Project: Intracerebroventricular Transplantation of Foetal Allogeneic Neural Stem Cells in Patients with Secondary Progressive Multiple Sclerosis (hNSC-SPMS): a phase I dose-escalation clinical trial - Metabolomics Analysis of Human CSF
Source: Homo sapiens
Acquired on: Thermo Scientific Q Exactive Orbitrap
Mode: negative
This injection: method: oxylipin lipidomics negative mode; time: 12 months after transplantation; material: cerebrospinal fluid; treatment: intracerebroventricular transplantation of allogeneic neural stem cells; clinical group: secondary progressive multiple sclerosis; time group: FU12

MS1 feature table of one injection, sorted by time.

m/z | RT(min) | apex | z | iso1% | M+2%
197.807 | 0.06 | 2.4e4 | - | - | -
129.029 | 0.07 | 2.1e4 | - | - | -
155.071 | 0.08 | 2.2e4 | - | - | -
160.975 | 0.09 | 2.0e4 | - | - | -
125.899 | 0.10 | 2.6e4 | - | - | -
567.089 | 0.10 | 2.3e4 | - | - | -
419.052 | 0.10 | 2.3e4 | - | - | -
129.045 | 0.10 | 2.2e4 | - | - | -
131.035 | 0.13 | 8.3e4 | - | - | -
359.085 | 0.14 | 2.2e4 | - | - | -
257.176 | 0.14 | 2.5e4 | - | - | -
275.152 | 0.14 | 2.2e4 | - | - | -
215.868 | 0.14 | 2.2e4 | - | - | -
577.086 | 0.14 | 2.0e4 | - | - | -
252.136 | 0.16 | 2.5e4 | - | - | -
283.265 | 0.17 | 2.3e4 | - | - | -
237.125 | 0.17 | 2.2e4 | - | - | -
145.061 | 0.18 | 2.0e4 | - | - | -
300.006 | 0.21 | 2.5e4 | - | - | -
135.945 | 0.22 | 2.2e4 | - | - | -
263.152 | 0.23 | 2.1e4 | - | - | -
238.120 | 0.23 | 2.7e4 | - | - | -
225.001 | 0.24 | 2.6e4 | - | - | -
275.906 | 0.25 | 2.3e4 | - | - | -
577.086 | 0.25 | 2.1e4 | - | - | -
266.151 | 0.27 | 2.3e4 | - | - | -
290.941 | 0.29 | 2.0e4 | - | - | -
250.120 | 0.30 | 2.5e4 | - | - | -
172.097 | 0.30 | 2.1e4 | - | - | -
110.060 | 0.33 | 2.2e4 | - | - | -
178.993 | 0.33 | 2.2e4 | - | - | -
207.125 | 0.33 | 2.1e4 | - | - | -
252.997 | 0.33 | 2.4e4 | - | - | -
595.122 | 0.33 | 2.3e4 | - | - | -
270.216 | 0.33 | 2.0e4 | - | - | -
121.059 | 0.34 | 2.4e4 | - | - | -
237.099 | 0.35 | 3.1e4 | - | - | -
204.966 | 0.36 | 2.6e4 | - | - | -
261.914 | 0.36 | 2.0e4 | - | - | -
107.043 | 0.37 | 8.9e4 | - | - | -
189.078 | 0.37 | 1.2e5 | - | - | -
242.105 | 0.37 | 3.2e4 | - | - | -
108.055 | 0.37 | 2.8e4 | - | - | -
241.084 | 0.37 | 2.7e4 | - | - | -
147.030 | 0.37 | 2.6e4 | - | - | -
196.062 | 0.37 | 2.3e4 | - | - | -
216.089 | 0.38 | 5.8e4 | - | - | -
213.078 | 0.38 | 3.9e4 | - | - | -
160.062 | 0.38 | 2.9e4 | - | - | -
218.068 | 0.38 | 2.8e4 | - | - | -
184.062 | 0.38 | 2.7e4 | - | - | -
212.094 | 0.38 | 2.6e4 | - | - | -
223.084 | 0.38 | 2.2e4 | - | - | -
226.073 | 0.38 | 2.1e4 | - | - | -
126.019 | 0.38 | 2.1e4 | - | - | -
132.019 | 0.38 | 2.0e4 | - | - | -
217.073 | 0.38 | 4.0e4 | - | - | -
183.067 | 0.38 | 3.4e4 | - | - | -
129.029 | 0.38 | 2.9e4 | - | - | -
167.057 | 0.38 | 2.8e4 | - | - | -
129.045 | 0.38 | 2.7e4 | - | - | -
174.077 | 0.38 | 2.7e4 | - | - | -
205.962 | 0.38 | 2.5e4 | - | - | -
162.078 | 0.38 | 2.5e4 | - | - | -
240.089 | 0.38 | 2.3e4 | - | - | -
119.034 | 0.39 | 1.8e5 | - | - | -
149.046 | 0.39 | 1.1e5 | - | - | -
178.062 | 0.39 | 8.8e4 | - | - | -
138.030 | 0.39 | 6.9e4 | - | - | -
123.019 | 0.39 | 6.8e4 | - | - | -
176.046 | 0.39 | 6.0e4 | - | - | -
214.073 | 0.39 | 5.4e4 | - | - | -
149.035 | 0.39 | 5.0e4 | - | - | -
232.084 | 0.39 | 3.6e4 | - | - | -
182.057 | 0.39 | 3.5e4 | - | - | -
218.104 | 0.39 | 3.0e4 | - | - | -
149.054 | 0.39 | 2.9e4 | - | - | -
220.084 | 0.39 | 2.8e4 | - | - | -
239.446 | 0.39 | 2.3e4 | - | - | -
188.046 | 0.39 | 2.0e4 | - | - | -
122.035 | 0.40 | 3.0e5 | - | - | -
136.051 | 0.40 | 3.0e5 | - | - | -
131.035 | 0.40 | 1.7e5 | - | - | -
175.062 | 0.40 | 1.5e5 | - | - | -
166.061 | 0.40 | 1.1e5 | - | - | -
152.046 | 0.40 | 1.0e5 | - | - | -
164.046 | 0.40 | 1.0e5 | - | - | -
119.024 | 0.40 | 1.0e5 | - | - | -
202.073 | 0.40 | 7.6e4 | - | - | -
193.073 | 0.40 | 6.2e4 | - | - | -
172.062 | 0.40 | 5.7e4 | - | - | -
228.089 | 0.40 | 4.9e4 | - | - | -
142.040 | 0.40 | 4.9e4 | - | - | -
203.057 | 0.40 | 3.6e4 | - | - | -
168.041 | 0.40 | 3.6e4 | - | - | -
153.030 | 0.40 | 3.0e4 | - | - | -
135.030 | 0.40 | 2.8e4 | - | - | -
143.035 | 0.40 | 2.4e4 | - | - | -
115.029 | 0.40 | 2.3e4 | - | - | -
223.376 | 0.40 | 2.3e4 | - | - | -
235.084 | 0.40 | 2.2e4 | - | - | -
189.041 | 0.40 | 2.0e4 | - | - | -
133.051 | 0.40 | 1.2e5 | - | - | -
187.062 | 0.40 | 1.0e5 | - | - | -
146.922 | 0.40 | 8.9e4 | - | - | -
161.046 | 0.40 | 8.4e4 | - | - | -
150.030 | 0.40 | 6.2e4 | - | - | -
191.057 | 0.40 | 6.2e4 | - | - | -
141.030 | 0.40 | 5.9e4 | - | - | -
137.046 | 0.40 | 4.5e4 | - | - | -
172.051 | 0.40 | 4.3e4 | - | - | -
188.057 | 0.40 | 4.0e4 | - | - | -
158.035 | 0.40 | 3.9e4 | - | - | -
199.062 | 0.40 | 3.6e4 | - | - | -
194.057 | 0.40 | 3.4e4 | - | - | -
181.061 | 0.40 | 3.2e4 | - | - | -
196.072 | 0.40 | 3.2e4 | - | - | -
181.072 | 0.40 | 2.9e4 | - | - | -
210.078 | 0.40 | 2.8e4 | - | - | -
180.041 | 0.40 | 2.5e4 | - | - | -
249.100 | 0.40 | 2.5e4 | - | - | -
135.030 | 0.40 | 2.2e4 | - | - | -
155.036 | 0.40 | 2.2e4 | - | - | -
206.068 | 0.40 | 2.1e4 | - | - | -
171.067 | 0.41 | 1.3e5 | - | - | -
146.035 | 0.41 | 8.6e4 | - | - | -
246.100 | 0.41 | 2.9e4 | - | - | -
200.057 | 0.41 | 2.8e4 | - | - | -
258.100 | 0.41 | 2.4e4 | - | - | -
311.862 | 0.41 | 2.1e4 | - | - | -
267.929 | 0.41 | 2.1e4 | - | - | -
163.062 | 0.42 | 2.3e5 | - | - | -
107.035 | 0.42 | 1.6e5 | - | - | -
157.051 | 0.42 | 1.4e5 | - | - | -
160.051 | 0.42 | 1.2e5 | - | - | -
118.040 | 0.42 | 1.2e5 | - | - | -
140.046 | 0.42 | 1.1e5 | - | - | -
205.073 | 0.42 | 6.5e4 | - | - | -
179.057 | 0.42 | 6.4e4 | - | - | -
126.030 | 0.42 | 6.1e4 | - | - | -
190.073 | 0.42 | 4.6e4 | - | - | -
162.030 | 0.42 | 3.7e4 | - | - | -
259.999 | 0.42 | 2.6e4 | - | - | -
234.100 | 0.42 | 2.4e4 | - | - | -
221.068 | 0.42 | 2.3e4 | - | - | -
137.054 | 0.42 | 2.2e4 | - | - | -
215.129 | 0.42 | 2.1e4 | - | - | -
134.035 | 0.42 | 3.1e5 | - | - | -
145.051 | 0.42 | 1.8e5 | - | - | -
137.035 | 0.42 | 1.3e5 | - | - | -
177.078 | 0.42 | 1.0e5 | - | - | -
201.078 | 0.42 | 8.7e4 | - | - | -
186.078 | 0.42 | 5.9e4 | - | - | -
156.056 | 0.42 | 5.7e4 | - | - | -
207.088 | 0.42 | 5.6e4 | - | - | -
219.089 | 0.42 | 5.3e4 | - | - | -
198.078 | 0.42 | 4.8e4 | - | - | -
231.089 | 0.42 | 4.1e4 | - | - | -
204.089 | 0.42 | 3.8e4 | - | - | -
135.019 | 0.42 | 3.6e4 | - | - | -
200.094 | 0.42 | 2.9e4 | - | - | -
122.024 | 0.42 | 2.9e4 | - | - | -
244.084 | 0.42 | 2.9e4 | - | - | -
208.073 | 0.42 | 2.9e4 | - | - | -
216.853 | 0.42 | 2.8e4 | - | - | -
177.041 | 0.42 | 2.6e4 | - | - | -
150.915 | 0.42 | 2.5e4 | - | - | -
139.062 | 0.42 | 2.4e4 | - | - | -
257.176 | 0.42 | 2.4e4 | - | - | -
145.040 | 0.42 | 2.4e4 | - | - | -
131.043 | 0.42 | 2.4e4 | - | - | -
225.089 | 0.42 | 2.3e4 | - | - | -
272.116 | 0.42 | 2.3e4 | - | - | -
118.932 | 0.42 | 2.3e4 | - | - | -
286.131 | 0.42 | 2.2e4 | - | - | -
121.051 | 0.43 | 1.7e5 | - | - | -
173.046 | 0.43 | 6.8e4 | - | - | -
190.062 | 0.43 | 4.6e4 | - | - | -
230.105 | 0.43 | 4.2e4 | - | - | -
163.051 | 0.43 | 3.7e4 | - | - | -
167.046 | 0.43 | 3.3e4 | - | - | -
186.067 | 0.43 | 2.7e4 | - | - | -
159.030 | 0.43 | 2.5e4 | - | - | -
243.100 | 0.43 | 2.4e4 | - | - | -
744.141 | 0.43 | 2.1e4 | - | - | -
170.072 | 0.43 | 2.1e4 | - | - | -
169.051 | 0.44 | 2.9e4 | - | - | -
195.088 | 0.44 | 2.6e4 | - | - | -
146.922 | 0.44 | 9.0e4 | - | - | -
135.067 | 0.44 | 3.0e4 | - | - | -
209.068 | 0.44 | 2.2e4 | - | - | -
158.072 | 0.45 | 3.6e4 | - | - | -
117.045 | 0.45 | 3.3e4 | - | - | -
248.115 | 0.45 | 2.6e4 | - | - | -
121.059 | 0.45 | 2.3e4 | - | - | -
136.931 | 0.45 | 2.1e4 | - | - | -
123.066 | 0.45 | 2.1e4 | - | - | -
232.989 | 0.45 | 2.1e4 | - | - | -
274.132 | 0.46 | 2.6e4 | - | - | -
256.121 | 0.46 | 2.5e4 | - | - | -
267.073 | 0.46 | 2.2e4 | - | - | -
259.120 | 0.46 | 3.3e4 | - | - | -
223.120 | 0.46 | 2.7e4 | - | - | -
261.136 | 0.46 | 2.7e4 | - | - | -
263.115 | 0.46 | 2.6e4 | - | - | -
213.088 | 0.46 | 2.5e4 | - | - | -
238.120 | 0.46 | 2.5e4 | - | - | -
223.109 | 0.46 | 2.5e4 | - | - | -
227.094 | 0.46 | 2.4e4 | - | - | -
140.034 | 0.46 | 2.3e4 | - | - | -
267.929 | 0.46 | 2.1e4 | - | - | -
270.216 | 0.46 | 2.0e4 | - | - | -
232.120 | 0.47 | 2.8e4 | - | - | -
315.042 | 0.47 | 2.0e4 | - | - | -
182.082 | 0.48 | 3.2e4 | - | - | -
251.115 | 0.48 | 3.1e4 | - | - | -
260.116 | 0.48 | 3.0e4 | - | - | -
112.050 | 0.48 | 2.8e4 | - | - | -
301.025 | 0.48 | 2.3e4 | - | - | -
103.014 | 0.48 | 2.2e4 | - | - | -
175.087 | 0.48 | 2.2e4 | - | - | -
146.081 | 0.48 | 3.3e4 | - | - | -
215.129 | 0.49 | 2.0e4 | - | - | -
202.108 | 0.49 | 2.6e4 | - | - | -
229.144 | 0.49 | 2.2e4 | - | - | -
223.376 | 0.49 | 2.2e4 | - | - | -
170.082 | 0.49 | 2.1e4 | - | - | -
239.446 | 0.49 | 2.1e4 | - | - | -
132.066 | 0.51 | 2.5e4 | - | - | -
249.978 | 0.51 | 2.0e4 | - | - | -
122.893 | 0.51 | 2.2e4 | - | - | -
256.130 | 0.51 | 2.1e4 | - | - | -
255.135 | 0.52 | 2.7e4 | - | - | -
275.152 | 0.52 | 2.1e4 | - | - | -
160.841 | 0.53 | 2.9e4 | - | - | -
265.878 | 0.53 | 4.4e4 | - | - | -
201.025 | 0.53 | 3.5e4 | - | - | -
286.958 | 0.54 | 8.4e4 | - | - | -
308.906 | 0.54 | 5.2e4 | - | - | -
278.908 | 0.54 | 4.4e4 | - | - | -
273.911 | 0.54 | 4.1e4 | - | - | -
298.884 | 0.54 | 3.9e4 | - | - | -
530.092 | 0.54 | 3.7e4 | - | - | -
289.923 | 0.54 | 3.1e4 | - | - | -
140.082 | 0.54 | 2.7e4 | - | - | -
171.014 | 0.54 | 3.0e5 | 1 | 15 | 16
402.917 | 0.54 | 2.5e5 | 1 | 30 | 25
217.020 | 0.54 | 1.5e5 | - | - | -
164.944 | 0.54 | 1.2e5 | - | - | -
278.915 | 0.54 | 1.2e5 | - | - | -
290.934 | 0.54 | 1.1e5 | - | - | -
216.969 | 0.54 | 8.6e4 | - | - | -
472.925 | 0.54 | 7.6e4 | - | - | -
154.983 | 0.54 | 7.4e4 | - | - | -
146.970 | 0.54 | 7.2e4 | - | - | -
200.989 | 0.54 | 6.1e4 | - | - | -
313.922 | 0.54 | 6.1e4 | - | - | -
516.898 | 0.54 | 5.6e4 | - | - | -
294.880 | 0.54 | 5.3e4 | - | - | -
470.905 | 0.54 | 4.8e4 | - | - | -
243.036 | 0.54 | 4.3e4 | - | - | -
159.187 | 0.54 | 4.3e4 | - | - | -
474.923 | 0.54 | 4.2e4 | - | - | -
260.951 | 0.54 | 4.1e4 | - | - | -
356.924 | 0.54 | 3.9e4 | - | - | -
236.140 | 0.54 | 3.8e4 | - | - | -
205.002 | 0.54 | 3.8e4 | - | - | -
185.030 | 0.54 | 3.7e4 | - | - | -
230.909 | 0.54 | 3.7e4 | - | - | -
216.995 | 0.54 | 3.6e4 | - | - | -
261.047 | 0.54 | 3.4e4 | - | - | -
168.998 | 0.54 | 3.4e4 | - | - | -
248.919 | 0.54 | 3.2e4 | - | - | -
458.870 | 0.54 | 3.2e4 | - | - | -
309.905 | 0.54 | 2.9e4 | - | - | -
210.950 | 0.54 | 2.8e4 | - | - | -
162.838 | 0.54 | 2.5e4 | - | - | -
304.909 | 0.55 | 3.1e5 | 1 | 20 | 38
148.949 | 0.55 | 3.0e5 | - | - | -
114.987 | 0.55 | 2.1e5 | 1 | 13 | 14
284.996 | 0.55 | 2.0e5 | 1 | 27 | 29
307.907 | 0.55 | 1.5e5 | - | - | -
276.914 | 0.55 | 1.5e5 | - | - | -
136.939 | 0.55 | 1.4e5 | - | - | -
150.946 | 0.55 | 1.4e5 | - | - | -
418.890 | 0.55 | 1.1e5 | 1 | 32 | 56
358.945 | 0.55 | 1.1e5 | 1 | 39 | 41
231.916 | 0.55 | 1.1e5 | - | - | -
500.920 | 0.55 | 1.0e5 | 1 | 53 | 68
278.925 | 0.55 | 9.8e4 | - | - | -
126.988 | 0.55 | 9.5e4 | - | - | -
184.903 | 0.55 | 7.5e4 | - | - | -
234.935 | 0.55 | 7.2e4 | - | - | -
302.930 | 0.55 | 7.0e4 | - | - | -
256.964 | 0.55 | 6.9e4 | - | - | -
314.970 | 0.55 | 6.2e4 | - | - | -
102.987 | 0.55 | 5.8e4 | - | - | -
289.949 | 0.55 | 5.7e4 | - | - | -
253.965 | 0.55 | 5.0e4 | - | - | -
122.951 | 0.55 | 4.6e4 | - | - | -
391.884 | 0.55 | 4.3e4 | - | - | -
330.976 | 0.55 | 4.2e4 | - | - | -
398.976 | 0.55 | 4.1e4 | - | - | -
376.910 | 0.55 | 4.1e4 | - | - | -
473.926 | 0.55 | 3.9e4 | - | - | -
422.887 | 0.55 | 3.9e4 | - | - | -
236.933 | 0.55 | 3.8e4 | - | - | -
405.864 | 0.55 | 3.6e4 | - | - | -
426.919 | 0.55 | 3.5e4 | - | - | -
390.934 | 0.55 | 3.5e4 | - | - | -
331.001 | 0.55 | 3.3e4 | - | - | -
361.943 | 0.55 | 2.9e4 | - | - | -
303.938 | 0.55 | 2.8e4 | - | - | -
248.141 | 0.55 | 2.4e4 | - | - | -
322.942 | 0.56 | 2.2e5 | 1 | 32 | 30
389.887 | 0.56 | 1.7e5 | - | - | -
384.961 | 0.56 | 1.4e5 | - | - | -
276.954 | 0.56 | 7.4e4 | - | - | -
294.947 | 0.56 | 6.8e4 | - | - | -
385.962 | 0.56 | 6.0e4 | - | - | -
316.985 | 0.56 | 5.8e4 | - | - | -
263.918 | 0.56 | 5.7e4 | - | - | -
421.888 | 0.56 | 5.5e4 | - | - | -
269.960 | 0.56 | 5.3e4 | - | - | -
390.917 | 0.56 | 5.0e4 | - | - | -
175.968 | 0.56 | 4.8e4 | - | - | -
305.928 | 0.56 | 4.6e4 | - | - | -
197.005 | 0.56 | 3.7e4 | - | - | -
597.011 | 0.56 | 3.6e4 | - | - | -
369.960 | 0.56 | 3.2e4 | - | - | -
325.889 | 0.56 | 3.2e4 | - | - | -
187.009 | 0.56 | 2.8e4 | - | - | -
531.089 | 0.56 | 2.7e4 | - | - | -
310.986 | 0.56 | 2.6e4 | - | - | -
172.993 | 0.56 | 2.4e4 | - | - | -
300.006 | 0.56 | 2.4e4 | - | - | -
262.930 | 0.56 | 2.6e5 | 1 | 27 | 60
129.003 | 0.56 | 2.1e5 | - | - | -
164.934 | 0.56 | 2.1e5 | - | - | -
120.954 | 0.56 | 1.5e5 | - | - | -
255.980 | 0.56 | 9.4e4 | - | - | -
155.978 | 0.56 | 8.5e4 | - | - | -
139.983 | 0.56 | 7.5e4 | - | - | -
529.091 | 0.56 | 6.9e4 | - | - | -
361.892 | 0.56 | 6.9e4 | - | - | -
457.874 | 0.56 | 6.5e4 | - | - | -
247.911 | 0.56 | 6.0e4 | - | - | -
142.983 | 0.56 | 5.3e4 | - | - | -
247.031 | 0.56 | 5.0e4 | - | - | -
229.020 | 0.56 | 4.6e4 | - | - | -
280.913 | 0.56 | 4.2e4 | - | - | -
143.019 | 0.56 | 4.0e4 | - | - | -
200.005 | 0.56 | 3.7e4 | - | - | -
258.979 | 0.56 | 3.4e4 | - | - | -
195.113 | 0.56 | 3.2e4 | - | - | -
210.125 | 0.56 | 3.1e4 | - | - | -
192.976 | 0.56 | 3.0e4 | - | - | -
212.005 | 0.56 | 2.8e4 | - | - | -
203.004 | 0.57 | 2.5e5 | - | - | -
208.961 | 0.57 | 1.1e5 | - | - | -
243.980 | 0.57 | 5.8e4 | - | - | -
131.986 | 0.57 | 4.4e4 | - | - | -
297.878 | 0.57 | 4.3e4 | - | - | -
459.871 | 0.57 | 3.0e4 | - | - | -
225.124 | 0.57 | 2.6e4 | - | - | -
340.947 | 0.58 | 2.1e5 | 1 | 32 | -
259.079 | 0.58 | 1.7e5 | - | - | -
232.923 | 0.58 | 1.2e5 | - | - | -
343.894 | 0.58 | 1.1e5 | - | - | -
232.932 | 0.58 | 9.4e4 | - | - | -
338.967 | 0.58 | 7.7e4 | - | - | -
607.040 | 0.58 | 3.6e4 | - | - | -
292.975 | 0.58 | 2.1e5 | - | - | -
411.881 | 0.58 | 2.0e5 | - | - | -
270.992 | 0.58 | 1.5e5 | - | - | -
173.104 | 0.58 | 1.3e5 | - | - | -
338.980 | 0.58 | 1.0e5 | - | - | -
380.939 | 0.58 | 9.0e4 | - | - | -
306.990 | 0.58 | 7.6e4 | - | - | -
285.008 | 0.58 | 7.5e4 | - | - | -
327.066 | 0.58 | 6.4e4 | - | - | -
395.054 | 0.58 | 6.1e4 | - | - | -
173.030 | 0.58 | 4.9e4 | - | - | -
612.896 | 0.59 | 2.9e5 | - | - | -
544.909 | 0.59 | 2.7e5 | - | - | -
145.097 | 0.59 | 1.7e5 | - | - | -
748.870 | 0.59 | 1.5e5 | 1 | 34 | -
329.902 | 0.59 | 1.4e5 | - | - | -
297.901 | 0.59 | 1.4e5 | - | - | -
406.967 | 0.59 | 1.3e5 | - | - | -
378.918 | 0.59 | 9.3e4 | - | - | -
242.943 | 0.59 | 9.3e4 | - | - | -
360.962 | 0.59 | 7.8e4 | - | - | -
154.995 | 0.59 | 6.6e4 | - | - | -
337.894 | 0.59 | 6.2e4 | - | - | -
164.956 | 0.59 | 5.6e4 | - | - | -
142.995 | 0.59 | 5.5e4 | - | - | -
599.016 | 0.59 | 4.6e4 | - | - | -
185.042 | 0.59 | 4.0e4 | - | - | -
397.889 | 0.59 | 3.2e5 | - | - | -
